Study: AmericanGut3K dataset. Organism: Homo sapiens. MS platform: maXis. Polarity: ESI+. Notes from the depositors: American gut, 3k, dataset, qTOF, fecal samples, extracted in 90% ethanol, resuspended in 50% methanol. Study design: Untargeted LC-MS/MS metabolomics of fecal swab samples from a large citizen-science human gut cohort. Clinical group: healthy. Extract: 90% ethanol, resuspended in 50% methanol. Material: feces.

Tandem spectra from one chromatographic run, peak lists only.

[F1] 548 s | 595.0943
591.3999 (10), 577.5710 (9), 576.5220 (9), 573.5289 (10), 505.3262 (10), 373.0952 (9), 371.2441 (13), 331.2338 (10), 327.3296 (9), 319.2116 (9), 313.2002 (17), 312.3224 (8), 311.3213 (9), 311.2923 (15), 310.3083 (28), 291.2133 (24), 289.9677 (8), 283.2726 (15), 264.2635 (25), 264.1765 (12), 257.9172 (9), 253.1900 (16), 244.1624 (20), 244.1404 (9), 234.1806 (13), 233.1714 (31), 215.1426 (36), 204.1593 (11), 186.1260 (21), 175.1349 (66), 119.0980 (8), 117.0899 (100), 99.0821 (8), 87.0426 (41), 81.0296 (13), 76.0774 (8)

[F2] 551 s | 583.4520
583.4525 (100), 581.5624 (7), 581.4969 (11), 581.4192 (27), 581.3215 (8), 580.3937 (5), 579.8898 (5), 565.5778 (5), 564.6144 (5), 564.5438 (6), 563.5684 (7), 562.3035 (7), 559.3436 (5), 558.0143 (15), 499.3506 (8), 354.9583 (6), 349.2523 (5), 310.3113 (8), 299.1148 (5), 284.3031 (6), 283.2651 (5), 263.2437 (7), 257.2647 (7), 233.1755 (12), 215.1473 (5), 189.1474 (7), 186.1285 (5), 175.1313 (21), 171.0726 (6), 139.1071 (5), 129.0675 (5), 123.0763 (5), 117.0899 (32), 101.0581 (6), 98.9779 (5), 83.0858 (5)

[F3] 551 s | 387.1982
387.1961 (100), 385.3493 (8), 385.2977 (7), 385.2486 (22), 339.3446 (4), 261.2168 (5), 133.0869 (7), 121.1000 (11), 114.0935 (8)

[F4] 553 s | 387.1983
387.1985 (100), 385.3659 (5), 385.2765 (19), 385.2556 (20), 373.4412 (5), 340.3439 (5), 339.3344 (6), 338.3418 (5), 330.3244 (5), 297.0499 (7), 283.1547 (8), 265.0551 (9), 115.0924 (6), 95.0845 (7)

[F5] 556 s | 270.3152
270.3125 (100), 228.2264 (4), 165.1178 (6), 151.1150 (6), 116.0254 (5), 111.1161 (9), 85.1036 (5)

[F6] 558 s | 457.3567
455.3815 (31), 455.3313 (100), 455.1624 (25), 454.4382 (32), 436.4387 (38), 347.1711 (28), 192.0925 (34), 187.0289 (26), 175.1440 (31), 136.1227 (31), 133.0819 (26)

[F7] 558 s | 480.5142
480.5178 (100), 478.4314 (4), 463.3067 (4), 462.4498 (5), 437.3752 (10), 436.3621 (5), 371.2218 (6), 348.0092 (5), 319.0364 (4), 300.1454 (5), 282.2760 (5), 267.9844 (5), 267.1684 (6), 240.2731 (7), 228.2271 (6), 190.8975 (5), 173.0665 (7), 171.1192 (4), 133.0836 (5), 124.9375 (8), 118.9937 (5), 100.9923 (13), 99.1155 (7), 98.9839 (81), 87.0430 (9)

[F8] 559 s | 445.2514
443.4115 (10), 443.3317 (100), 443.2543 (17), 443.1446 (9), 442.4426 (19), 430.3641 (13), 427.3588 (12), 408.1190 (10), 399.2219 (11), 391.2661 (20), 342.0258 (11), 307.3094 (9), 307.1746 (11), 282.2350 (8), 271.2286 (11), 255.2088 (15), 214.1749 (12), 213.1248 (8), 203.1841 (16), 173.1143 (16), 171.1155 (11), 169.0995 (13), 165.0553 (16), 155.0838 (9), 149.0198 (24), 141.1057 (14), 123.1127 (11), 98.9845 (15), 95.0834 (12)

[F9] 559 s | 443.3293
443.3328 (100), 441.5081 (8), 400.8668 (12), 319.2586 (13), 298.0122 (7), 281.0562 (9), 255.2035 (13), 241.1941 (9), 230.1977 (9), 227.1748 (9), 183.1096 (17), 175.1476 (8), 174.1353 (11), 172.1341 (17), 169.1015 (10), 158.1068 (11), 153.0531 (10), 144.0925 (11), 127.1083 (16), 124.9983 (8), 121.0136 (10)

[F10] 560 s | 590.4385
588.5822 (7), 587.5782 (8), 587.5443 (14), 587.4307 (9), 576.5732 (73), 558.5776 (6), 556.3997 (7), 553.1124 (6), 546.5607 (7), 389.2317 (8), 366.2650 (5), 349.0544 (7), 310.3103 (16), 291.2200 (13), 284.2672 (6), 283.2648 (21), 282.2817 (7), 264.2668 (100), 254.2594 (6), 252.2673 (25), 236.2382 (69), 233.1781 (6), 206.1745 (5), 205.0554 (6), 204.1458 (8), 192.1820 (8), 186.1208 (8), 175.1414 (11), 153.1263 (6), 117.0902 (29), 108.0867 (12), 101.0971 (6), 100.0814 (7), 99.0829 (7), 95.0888 (9), 87.0453 (9)

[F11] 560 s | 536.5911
534.5707 (15), 534.4278 (34), 534.3671 (19), 533.4161 (30), 533.3779 (13), 507.8230 (20), 463.1239 (14), 435.3644 (18), 415.2361 (15), 371.2430 (15), 371.1792 (14), 371.1151 (14), 369.0293 (14), 312.2520 (14), 300.3049 (23), 299.3016 (72), 297.1637 (13), 285.0128 (15), 284.7827 (25), 283.2828 (16), 282.6962 (14), 282.2785 (100), 281.2994 (14), 254.2486 (23), 246.2370 (14), 223.0652 (17), 198.9069 (19), 192.0923 (13), 180.8962 (14), 142.0275 (18), 127.1489 (14), 100.0777 (29), 97.0996 (16), 93.0681 (27), 87.0421 (18), 76.0402 (16)

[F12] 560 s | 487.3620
487.3602 (100), 485.3500 (10), 484.4763 (5), 455.2807 (4), 347.3651 (6), 277.1417 (5), 221.1298 (5), 206.1918 (7), 165.0903 (7), 137.1000 (7), 121.1020 (8), 99.0813 (11)

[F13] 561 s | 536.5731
534.4999 (26), 534.3745 (9), 533.3173 (17), 466.3369 (10), 449.3140 (10), 404.4377 (13), 371.1104 (10), 356.0691 (13), 355.0747 (9), 328.2729 (9), 326.1884 (10), 300.2963 (9), 300.0709 (14), 299.3060 (34), 299.0617 (10), 293.2218 (11), 284.2863 (9), 283.2777 (9), 282.2791 (100), 266.2821 (9), 263.2514 (14), 262.2535 (9), 223.1597 (13), 223.0620 (12), 212.1582 (14), 203.1252 (10), 198.9069 (19), 184.9240 (11), 183.1229 (13), 182.1120 (10), 166.9166 (8), 137.1345 (14), 129.0712 (9), 100.0749 (29), 98.9841 (22), 87.0451 (11)

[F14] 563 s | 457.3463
455.4666 (63), 455.3381 (88), 450.0445 (56), 440.0235 (66), 429.2796 (44), 419.4427 (41), 413.4069 (41), 399.2368 (90), 395.2539 (100), 353.2220 (56), 311.2910 (39), 263.1308 (54), 259.1085 (46), 190.8980 (95), 137.0545 (41), 121.0155 (80), 85.1021 (73)

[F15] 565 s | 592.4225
592.4265 (52), 590.8911 (9), 590.4775 (14), 589.5771 (17), 589.4240 (8), 589.3661 (18), 577.5854 (19), 576.5707 (75), 563.3643 (9), 559.5868 (9), 558.5500 (10), 529.4791 (8), 456.1832 (10), 455.3022 (8), 314.3528 (10), 310.3125 (46), 309.3248 (16), 291.9911 (9), 283.2468 (11), 282.2841 (17), 264.2698 (90), 255.2506 (11), 254.2454 (22), 252.2653 (10), 237.2278 (10), 236.2371 (100), 236.1693 (9), 234.1793 (9), 233.1822 (13), 224.2343 (21), 185.1358 (8), 175.1324 (9), 115.0708 (8), 106.0641 (8), 98.9805 (10), 87.0459 (17)

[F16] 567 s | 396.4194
396.4229 (100), 394.3867 (5), 380.3069 (9), 379.3195 (5), 377.3210 (7), 333.3228 (9), 263.1068 (9), 154.0607 (5), 135.1153 (8), 127.1497 (9), 114.0879 (9)

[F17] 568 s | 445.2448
445.2433 (100), 443.3346 (64), 400.2348 (13), 399.2335 (9), 382.2873 (5), 355.3266 (6), 324.9905 (7), 282.2247 (8), 251.1832 (6), 210.1330 (6), 183.0646 (5), 173.1301 (9), 167.0404 (5), 160.1151 (7), 157.1026 (15), 153.1241 (6), 149.1344 (9), 147.1218 (6), 135.0771 (6), 133.0841 (6), 121.0683 (7), 98.9852 (15)

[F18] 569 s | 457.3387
457.3448 (100), 455.4270 (6), 455.3295 (8), 441.2651 (8), 411.2367 (9), 399.2770 (5), 223.1187 (9), 217.1051 (6), 207.1724 (5), 125.0963 (9)

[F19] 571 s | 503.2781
503.2808 (100), 501.4620 (5), 501.3549 (9), 501.3136 (5), 501.2809 (6), 500.3654 (8), 474.7938 (6), 458.3656 (6), 457.2855 (7), 443.3243 (4), 430.3809 (7), 399.2379 (5), 293.0313 (7), 234.7722 (4), 227.0929 (4), 168.0714 (5), 121.0288 (5), 113.0931 (8), 101.0953 (7), 98.9838 (7)

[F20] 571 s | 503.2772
503.2783 (100), 501.5280 (5), 501.3750 (22), 501.3369 (6), 500.3226 (7), 488.4091 (7), 487.2538 (6), 485.5073 (23), 484.4858 (14), 472.2030 (10), 460.3534 (6), 457.2754 (22), 415.2303 (7), 343.1733 (8), 313.1990 (7), 311.3036 (9), 265.2647 (6), 252.2703 (10), 244.0661 (10), 229.2122 (10), 175.1381 (12), 165.1601 (6), 165.0863 (9), 151.1467 (7), 136.0381 (9), 98.9785 (6)

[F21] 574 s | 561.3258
561.3244 (93), 559.5839 (6), 559.4814 (15), 559.3768 (100), 559.1489 (4), 531.4810 (4), 516.3282 (6), 515.3532 (5), 515.3162 (8), 474.2861 (6), 441.0994 (5), 437.9263 (5), 435.3563 (6), 356.0818 (5), 319.3082 (5), 311.3127 (5), 310.3115 (25), 309.3251 (12), 299.3073 (8), 295.2760 (5), 293.2433 (6), 282.2803 (32), 265.2591 (7), 245.1212 (5), 224.8544 (5), 203.1434 (4), 182.9132 (5), 165.0900 (5), 163.1444 (5), 162.1337 (5), 137.1319 (8), 135.1134 (6), 132.0459 (5), 124.0871 (38), 107.0837 (5), 90.9787 (5)

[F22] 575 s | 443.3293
440.3523 (31), 424.3652 (21), 399.2370 (100), 227.1776 (22), 213.1287 (53), 211.1534 (29), 201.1696 (40), 199.1413 (26), 137.0924 (32), 89.0584 (40), 80.0241 (25)

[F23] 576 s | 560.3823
560.3893 (33), 558.5296 (12), 558.4756 (10), 558.3779 (15), 557.5728 (13), 557.5254 (10), 556.8934 (8), 543.2242 (10), 536.3565 (19), 516.3182 (9), 515.3195 (43), 476.4882 (12), 459.2674 (9), 435.3587 (8), 428.4342 (10), 420.3349 (11), 357.0299 (8), 341.1929 (9), 332.2214 (10), 331.1312 (9), 310.3170 (21), 305.2269 (10), 304.9702 (9), 294.2813 (10), 291.2634 (10), 282.2818 (15), 280.2679 (10), 263.2182 (11), 241.0849 (8), 204.1405 (12), 125.0856 (14), 124.0867 (100), 123.0971 (13), 121.1068 (9), 111.0429 (8), 98.9847 (15)

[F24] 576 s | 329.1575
329.1569 (100), 285.1070 (5), 283.1435 (10), 283.0989 (5), 282.2831 (4), 269.1914 (6), 251.1771 (5), 225.0912 (4), 218.0213 (6), 215.8410 (7), 207.1203 (5), 180.9160 (4), 176.9870 (5), 111.0404 (6), 110.1025 (4), 90.9683 (5)

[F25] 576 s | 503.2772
503.2840 (100), 501.5211 (11), 501.3513 (20), 501.1113 (5), 500.4267 (8), 500.3686 (6), 484.4881 (4), 463.3858 (11), 457.2906 (6), 433.4473 (5), 399.2322 (6), 342.2998 (5), 321.1986 (7), 311.2943 (12), 258.1299 (5), 245.1562 (8), 241.2767 (7), 222.1291 (7), 172.1093 (7), 168.0711 (5), 165.0921 (5), 163.1082 (5), 121.1020 (6)

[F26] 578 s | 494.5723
494.5649 (41), 492.5438 (7), 492.5071 (5), 491.3039 (4), 474.4284 (3), 457.3410 (4), 436.3624 (12), 435.3559 (13), 427.7994 (5), 422.2795 (3), 415.2912 (3), 398.3417 (3), 336.8040 (4), 327.1957 (3), 323.1950 (6), 309.8046 (3), 297.1540 (3), 269.1603 (4), 267.1715 (26), 261.1667 (4), 246.8027 (4), 240.2322 (4), 238.8751 (3), 226.8908 (3), 203.1221 (3), 187.0169 (3), 179.1028 (3), 175.1461 (3), 166.0949 (3), 156.1068 (3), 133.0987 (5), 116.9924 (4), 99.9884 (3), 98.9835 (100), 87.0430 (4)

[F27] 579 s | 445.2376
445.2391 (100), 443.3318 (58), 443.2535 (4), 443.2046 (12), 442.3470 (5), 442.2822 (5), 428.1680 (5), 400.2318 (5), 399.2368 (33), 399.2003 (6), 346.1416 (6), 341.2050 (4), 293.2187 (4), 253.1876 (5), 187.0325 (7), 183.1184 (7), 175.0132 (5), 121.0997 (6)

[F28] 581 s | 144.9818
144.9804 (32), 131.9602 (24), 121.9643 (100)

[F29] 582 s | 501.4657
501.4653 (100), 499.3581 (29), 499.3028 (23), 498.4979 (31), 498.3293 (41), 485.4929 (18), 459.3692 (24), 457.2798 (39), 431.3857 (23), 430.3943 (21), 428.3839 (19), 412.2661 (19), 371.8037 (15), 358.3480 (17), 342.1905 (28), 328.3026 (16), 247.0052 (28), 246.0962 (21), 193.1569 (17), 184.9402 (23), 177.1327 (18), 175.1264 (25), 165.0909 (23), 157.0853 (22), 155.0141 (23), 154.1671 (19), 87.0440 (46), 83.0856 (38)

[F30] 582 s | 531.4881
531.4890 (100), 529.8367 (12), 529.5402 (10), 529.3826 (25), 527.3702 (6), 514.4374 (5), 445.2792 (5), 390.0096 (5), 387.2362 (5), 354.3801 (5), 333.3163 (5), 331.3052 (9), 326.9979 (7), 326.8137 (6), 320.2991 (6), 317.8170 (7), 295.1566 (6), 290.7995 (9), 284.2966 (11), 243.2428 (5), 238.1650 (8), 221.2050 (6), 214.1571 (11), 203.0846 (7), 190.8858 (5), 127.1133 (7), 117.0890 (9), 97.1007 (9)

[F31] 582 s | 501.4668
501.4616 (100), 499.3596 (25), 498.4973 (27), 486.4669 (21), 484.4861 (49), 484.4269 (40), 481.3796 (33), 459.3531 (31), 458.3353 (69), 458.0757 (28), 457.3613 (43), 457.3128 (29), 457.2749 (52), 441.3716 (39), 431.3906 (28), 399.2390 (41), 331.9369 (23), 317.2903 (35), 303.8231 (25), 241.0992 (39), 216.0899 (27), 191.1394 (28), 188.2386 (29), 166.0934 (21), 165.1620 (37), 97.1026 (29), 87.0458 (64), 85.1024 (27)

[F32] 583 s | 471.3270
471.3322 (100), 469.4519 (11), 469.3052 (5), 468.5621 (6), 427.2769 (7), 413.2873 (6), 353.1665 (9), 287.0708 (6), 275.1578 (5), 182.1042 (9), 175.1293 (5)

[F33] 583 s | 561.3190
561.3227 (100), 559.5696 (7), 559.5092 (9), 559.4668 (8), 559.3788 (54), 559.2857 (3), 558.4995 (6), 558.2678 (3), 541.5109 (2), 531.3025 (4), 528.5071 (2), 517.2561 (3), 515.3210 (4), 501.3861 (2), 469.3196 (3), 458.2913 (3), 457.2708 (2), 435.3475 (2), 411.2737 (2), 406.8170 (5), 337.3484 (3), 310.3076 (7), 294.2830 (9), 286.2643 (4), 283.2577 (2), 282.2770 (2), 262.8677 (3), 237.1432 (3), 201.1310 (3), 189.0695 (4), 184.0702 (4), 130.0986 (5), 125.0918 (4), 124.0868 (24), 124.0419 (3), 117.0857 (4)

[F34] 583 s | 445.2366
445.2377 (100), 443.3253 (30), 443.2355 (4), 429.2635 (4), 400.2334 (5), 399.2383 (21), 353.2221 (4), 267.2159 (6), 265.1965 (5), 187.0383 (10), 184.0574 (4), 107.9659 (4)

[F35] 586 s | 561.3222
561.3230 (83), 559.5133 (16), 559.3813 (100), 558.4297 (4), 541.5217 (3), 516.3415 (4), 489.5044 (5), 486.3678 (4), 441.3308 (4), 415.2492 (5), 395.2171 (5), 346.3315 (3), 327.3321 (5), 310.3122 (24), 309.3391 (4), 291.2783 (5), 282.2745 (23), 281.2979 (9), 280.3226 (4), 256.1346 (7), 228.1286 (6), 179.1803 (4), 137.1318 (4), 124.0856 (24), 98.9893 (7), 87.0458 (7)

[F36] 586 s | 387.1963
387.1971 (100), 385.2943 (5), 385.2567 (22), 368.3990 (9), 368.3046 (5), 359.1956 (6), 341.1922 (16), 339.3427 (5), 329.9822 (6), 329.1551 (5), 306.9807 (8), 281.2437 (12), 240.2678 (5), 90.9747 (6)

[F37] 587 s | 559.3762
559.3742 (100), 557.6104 (7), 557.4592 (8), 557.3777 (6), 557.2661 (6), 556.3674 (16), 544.5137 (8), 541.4143 (6), 541.2562 (6), 538.5133 (13), 515.3153 (28), 469.3507 (8), 469.2912 (8), 457.2793 (10), 407.2701 (12), 391.1796 (8), 385.2385 (14), 356.3150 (6), 318.2830 (8), 317.2976 (5), 295.1672 (5), 292.1289 (7), 285.1318 (8), 245.2123 (7), 239.1267 (8), 226.1171 (6), 203.8794 (7), 172.1102 (10), 155.1084 (6), 135.1209 (10), 132.0986 (10), 125.0821 (7), 124.0876 (43), 123.9248 (10), 96.0855 (7), 87.0426 (8)

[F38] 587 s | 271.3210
253.2105 (51), 203.0523 (86), 99.1198 (49), 85.1000 (100)

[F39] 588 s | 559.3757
559.3821 (100), 557.5712 (13), 557.4396 (8), 557.3752 (10), 556.4193 (7), 556.3751 (5), 556.3021 (6), 555.9000 (9), 541.5426 (6), 516.3276 (6), 515.3181 (18), 513.3412 (5), 499.3687 (6), 476.4121 (5), 470.3172 (6), 457.2922 (8), 451.2063 (7), 421.2684 (6), 415.2289 (6), 411.2752 (9), 371.2301 (6), 361.2873 (5), 357.0648 (5), 345.3329 (6), 294.2435 (9), 272.2523 (8), 267.1633 (6), 224.1421 (7), 200.1261 (11), 167.0659 (7), 145.0857 (10), 137.0980 (10), 135.0997 (6), 124.0877 (34), 117.0876 (8), 87.0449 (22)

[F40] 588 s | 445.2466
443.3365 (100), 431.3335 (26), 408.2906 (14), 400.3075 (18), 399.2393 (35), 393.4274 (14), 358.1255 (15), 306.2354 (16), 249.1929 (19), 217.1176 (20), 187.1471 (26), 150.1290 (21), 149.0226 (20), 133.0907 (29), 97.0601 (23)
